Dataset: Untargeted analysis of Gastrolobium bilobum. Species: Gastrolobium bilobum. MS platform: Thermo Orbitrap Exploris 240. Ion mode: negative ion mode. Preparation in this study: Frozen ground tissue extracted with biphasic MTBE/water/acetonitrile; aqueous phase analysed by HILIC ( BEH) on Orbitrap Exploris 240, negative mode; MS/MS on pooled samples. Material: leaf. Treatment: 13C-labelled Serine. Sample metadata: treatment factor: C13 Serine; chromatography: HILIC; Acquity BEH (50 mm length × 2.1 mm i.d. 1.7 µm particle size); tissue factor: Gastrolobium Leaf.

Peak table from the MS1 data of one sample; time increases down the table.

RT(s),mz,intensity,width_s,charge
38,297.104,1.1e5,3,-
38,288.068,1.1e5,2,-
38,364.088,8.3e4,2,-
38,313.090,2.0e5,6,-
38,170.871,6.8e4,5,-
39,286.071,3.0e5,6,-
39,180.900,1.2e5,24,-
39,231.081,8.0e4,4,-
39,175.981,7.8e4,4,-
39,431.192,2.3e5,4,1
39,215.056,1.3e5,3,-
39,421.164,1.1e5,3,1
39,299.919,1.4e5,26,-
39,102.020,5.9e4,4,-
39,499.180,5.3e4,3,-
39,394.172,5.8e4,3,-
39,180.973,5.6e4,8,-
39,174.059,1.1e5,10,-
39,91.000,2.7e5,3,-
39,147.927,5.0e4,1,-
40,93.008,4.0e5,4,-
40,273.023,1.6e5,3,1
40,97.029,1.3e5,2,-
40,239.093,6.0e4,2,-
40,377.182,5.8e4,4,-
40,258.955,5.2e4,2,-
40,222.026,2.4e5,3,-
40,244.007,6.1e4,2,-
40,91.024,5.0e4,2,-
40,513.081,5.5e4,4,-
41,132.030,5.5e4,3,-
41,163.897,5.6e4,2,-
41,102.957,5.5e4,5,-
41,542.109,4.9e4,5,-
41,93.008,4.3e5,4,-
41,213.017,1.2e5,3,-
41,53.012,8.2e4,2,-
41,118.924,6.9e4,8,-
41,281.063,6.8e4,5,-
41,240.036,2.8e5,4,1
41,128.960,1.7e5,27,-
41,295.115,7.4e4,2,-
41,232.119,6.6e4,2,-
41,478.107,5.3e5,5,-
41,188.933,8.4e4,25,-
41,177.040,6.3e4,4,-
41,540.100,5.5e5,6,1
41,291.033,1.3e5,4,-
41,129.936,1.7e5,23,-
41,53.012,9.0e4,3,-
42,173.926,3.4e5,27,-
42,390.870,1.2e5,20,-
42,545.091,7.1e4,5,1
42,479.109,1.3e5,4,-
42,198.035,6.2e4,2,-
42,236.953,5.2e4,5,-
42,223.909,5.0e4,7,-
42,196.038,1.8e5,2,-
42,287.150,9.1e4,3,-
42,223.057,5.2e5,3,1
42,274.055,1.1e5,2,-
42,176.065,6.1e4,4,-
43,175.061,5.9e5,6,-
43,292.090,5.3e4,3,-
43,227.059,5.1e4,8,-
43,194.906,1.3e5,19,-
44,233.067,5.1e4,2,-
44,212.005,7.0e4,5,-
44,213.879,1.1e5,18,-
44,162.085,1.3e5,4,-
44,192.929,8.0e4,26,-
44,449.186,6.0e4,4,-
44,209.043,1.5e5,3,-
44,272.039,5.7e4,2,-
44,276.957,5.4e4,2,-
44,418.099,6.3e4,3,-
44,177.903,6.2e4,5,-
44,160.842,2.8e5,24,-
44,250.057,1.3e5,2,-
44,421.164,6.0e4,3,-
45,286.986,1.8e5,2,-
45,389.135,6.4e4,4,-
45,257.819,2.0e5,8,-
45,169.834,1.3e5,7,-
45,197.808,1.1e5,5,-
45,195.811,1.1e5,5,-
45,225.017,8.8e4,2,-
45,215.877,5.3e4,13,-
45,162.839,3.1e5,23,-
45,246.059,8.9e4,3,-
45,259.816,7.9e4,5,-
45,199.805,6.2e4,4,-
45,263.002,4.9e4,4,-
45,244.004,1.9e5,3,1
45,197.963,1.5e5,17,-
45,93.008,3.7e5,1,-
45,255.822,2.2e5,8,-
45,181.072,7.8e4,3,-
45,136.863,5.7e4,6,-
46,167.837,1.2e5,8,-
46,253.068,5.7e4,4,-
46,261.007,5.6e4,4,-
46,164.836,1.0e5,8,-
46,451.202,6.5e4,3,-
46,173.046,6.1e4,2,-
46,339.838,8.5e4,16,-
46,215.093,8.2e4,3,-
47,196.853,5.3e4,6,-
47,296.136,7.6e4,4,-
47,93.008,4.2e5,2,-
47,216.013,1.5e5,3,-
47,199.022,6.1e4,2,-
47,230.960,2.0e5,2,-
48,327.087,5.0e4,6,-
48,171.832,7.5e4,6,-
48,323.062,6.3e4,2,-
48,115.040,8.7e4,3,-
48,252.054,1.2e5,7,-
49,136.054,4.4e5,2,-
49,249.044,3.6e5,8,-
49,357.098,2.5e5,5,1
49,134.895,1.6e5,21,-
49,136.892,6.2e4,4,-
49,415.086,9.2e4,3,-
50,348.102,1.3e5,4,1
50,365.092,1.0e5,4,1
50,289.166,7.7e4,3,-
50,93.008,4.0e5,2,-
51,326.903,6.1e4,9,-
51,153.869,5.4e4,8,-
51,88.004,6.1e4,9,-
52,231.945,1.4e5,9,-
52,172.021,1.4e5,6,-
52,171.027,1.1e5,6,-
52,234.976,9.0e4,6,-
52,136.054,4.5e5,3,-
52,199.050,4.1e5,7,-
52,250.047,2.1e5,8,-
52,299.041,1.2e5,7,-
52,200.053,2.6e5,7,-
52,180.053,9.7e4,6,-
52,262.976,8.2e4,6,-
52,172.031,7.2e4,3,-
52,170.024,3.7e5,6,-
52,201.056,2.2e5,7,-
52,300.044,6.5e4,7,-
52,136.054,5.3e5,2,-
52,298.037,3.9e5,8,-
52,251.050,1.4e5,7,-
52,287.150,8.5e4,3,-
52,235.979,6.4e4,4,-
52,137.057,3.4e5,7,-
53,93.008,4.2e5,1,-
53,233.972,3.8e5,7,-
53,138.061,2.8e5,7,-
53,498.024,5.2e4,4,-
53,233.943,8.6e4,7,-
53,235.058,1.1e5,4,-
53,232.081,1.0e5,8,-
53,345.119,5.9e4,3,-
53,93.008,3.7e5,1,-
53,173.046,5.9e4,2,-
53,131.035,1.0e5,3,-
53,100.004,3.9e5,4,-
54,157.014,1.4e5,3,-
54,72.993,1.7e5,5,-
54,244.985,7.4e4,1,-
55,137.036,7.2e4,2,-
55,213.017,2.7e5,3,-
55,99.009,2.6e5,5,-
55,157.051,2.0e5,4,-
55,174.926,4.9e4,11,-
55,240.036,5.1e5,3,1
55,215.014,9.4e4,2,-
55,75.009,7.0e4,7,-
55,159.030,5.5e4,3,-
55,223.046,1.6e5,3,-
55,129.976,1.2e5,5,-
56,177.040,2.6e5,3,-
56,365.092,1.3e5,4,-
56,291.033,1.5e5,3,-
56,415.086,1.1e5,3,-
56,172.025,5.5e4,12,-
56,337.069,2.8e5,3,-
56,150.056,9.0e4,4,-
56,363.081,5.8e4,3,-
56,229.901,7.6e4,15,-
56,194.046,5.8e4,3,-
56,235.021,5.0e4,3,-
56,339.067,8.9e4,3,-
56,338.073,5.0e4,3,-
57,433.208,1.3e5,3,-
57,450.198,1.7e5,3,1
57,435.224,5.2e4,4,-
57,173.082,1.4e5,3,-
57,423.179,4.9e4,4,-
58,349.078,1.1e5,4,-
58,281.099,5.7e5,3,1
58,292.031,3.9e5,8,1
58,332.096,7.1e4,3,-
